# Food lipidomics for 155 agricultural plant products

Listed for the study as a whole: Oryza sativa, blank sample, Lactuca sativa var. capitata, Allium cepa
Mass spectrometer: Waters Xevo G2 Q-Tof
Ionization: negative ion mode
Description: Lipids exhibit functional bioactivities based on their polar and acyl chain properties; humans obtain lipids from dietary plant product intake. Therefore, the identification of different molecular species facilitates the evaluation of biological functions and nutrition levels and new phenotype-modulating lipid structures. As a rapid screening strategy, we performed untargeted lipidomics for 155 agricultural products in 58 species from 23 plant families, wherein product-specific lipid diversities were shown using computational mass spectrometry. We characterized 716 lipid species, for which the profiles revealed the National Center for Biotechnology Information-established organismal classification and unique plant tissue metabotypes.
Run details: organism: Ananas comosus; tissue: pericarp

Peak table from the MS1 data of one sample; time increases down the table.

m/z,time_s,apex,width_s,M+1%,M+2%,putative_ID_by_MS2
542.463,324,1.7e3,2,28,-,
872.630,324,9.7e2,2,-,-,
637.533,324,9.7e2,4,-,-,
713.558,324,6.9e3,6,48,24,
672.461,324,8.9e2,6,-,-,
180.839,325,1.3e3,6,-,-,
887.662,326,1.7e3,5,61,-,
870.631,326,9.4e3,8,58,-,PS 42:2; C48H90NO10P [M-H]-
698.632,326,5.7e3,4,-,-,
761.627,326,4.0e3,4,38,-,
734.606,326,3.3e3,5,50,67,
860.634,326,2.8e3,5,78,43,
858.614,326,2.7e3,5,53,-,
744.636,326,2.7e3,5,50,-,
824.658,326,1.8e3,6,36,-,
573.453,328,9.6e3,5,37,10,
890.690,328,1.7e3,4,47,-,
844.686,328,1.1e3,5,-,-,
1021.718,328,1.0e3,7,87,39,
880.666,328,8.9e2,5,-,-,
574.454,329,4.0e3,6,23,-,
527.411,329,3.5e3,5,46,-,
919.686,331,3.3e3,6,71,21,
1017.669,331,1.4e3,4,44,-,
954.661,331,1.0e3,4,-,-,
871.627,331,2.8e3,7,-,-,
954.651,331,9.6e2,4,-,-,
902.695,332,8.6e3,5,59,17,C50H96NO12-
892.666,332,4.8e3,6,59,45,
1017.687,332,1.3e3,4,47,-,
1000.742,332,1.3e3,7,-,-,
672.473,332,9.9e2,5,-,-,
856.689,332,3.6e3,4,49,-,
798.603,333,1.7e3,6,75,20,
1016.671,333,2.5e3,4,-,-,
1078.759,333,8.5e2,4,50,-,
109.040,333,1.1e3,1,-,-,
543.441,333,9.2e2,3,-,-,
1059.725,334,1.1e3,3,51,26,
571.491,334,1.3e3,4,36,-,
714.570,334,1.1e3,2,-,-,
180.840,336,1.2e3,37,-,-,
672.471,337,9.5e2,10,-,-,
698.489,337,9.7e2,2,-,-,
672.464,338,8.6e2,4,-,-,
697.483,338,1.4e3,4,48,-,
695.466,338,1.7e3,3,-,-,
513.434,338,8.5e2,3,-,-,
637.588,339,1.1e3,2,-,-,
881.644,339,2.0e3,3,66,-,
669.451,340,1.7e3,4,-,-,
598.520,340,1.5e3,4,-,-,
571.492,340,1.1e3,4,48,-,
750.619,340,9.4e2,2,-,-,
881.655,340,2.4e3,3,51,20,
109.039,340,1.2e3,2,-,-,
871.620,341,1.9e3,3,-,-,
1025.735,341,8.8e2,4,-,-,
885.678,341,1.8e3,2,40,-,
758.649,341,1.8e3,3,40,-,
713.645,341,1.5e3,3,-,-,
776.642,341,1.2e3,3,-,-,
748.621,341,2.4e3,4,48,62,
874.652,341,2.3e3,4,35,-,
713.651,341,1.6e3,4,-,-,
872.630,342,2.4e3,7,68,-,
901.676,342,1.4e3,4,59,-,
904.710,342,1.1e3,3,80,-,
775.644,342,2.3e3,4,-,-,
712.646,342,3.7e3,4,-,-,
588.473,342,9.0e2,3,-,-,
884.668,343,4.1e3,4,44,-,
587.466,343,2.3e3,4,-,-,
700.494,344,1.3e3,1,-,-,
697.478,344,9.5e2,10,51,-,
695.467,344,1.2e3,2,45,-,
976.736,344,1.2e3,5,-,-,
825.623,345,8.7e2,7,40,-,
906.682,345,4.7e3,6,64,44,
933.695,345,3.7e3,4,87,-,
825.616,345,1.1e3,5,31,-,
885.626,345,9.0e2,3,-,-,
916.711,346,7.2e3,6,59,23,C51H98NO12-
423.424,346,1.9e3,6,-,-,
424.427,346,1.1e3,3,-,-,
968.669,346,9.7e2,5,72,-,
870.704,346,4.4e3,3,45,-,
933.704,346,4.0e3,6,81,19,
423.419,346,2.5e3,4,-,-,
1030.687,346,1.9e3,6,76,-,
884.641,346,1.8e3,7,-,-,
824.619,347,1.6e3,6,-,-,
1073.738,347,4.9e3,5,71,-,
1063.705,348,1.5e3,4,55,55,
1002.751,348,1.1e3,7,81,-,
869.660,348,1.1e3,3,-,-,
699.499,348,1.2e3,5,-,-,
670.465,348,1.2e3,2,-,-,
812.616,348,1.9e3,6,69,27,
813.618,348,1.1e3,4,45,-,
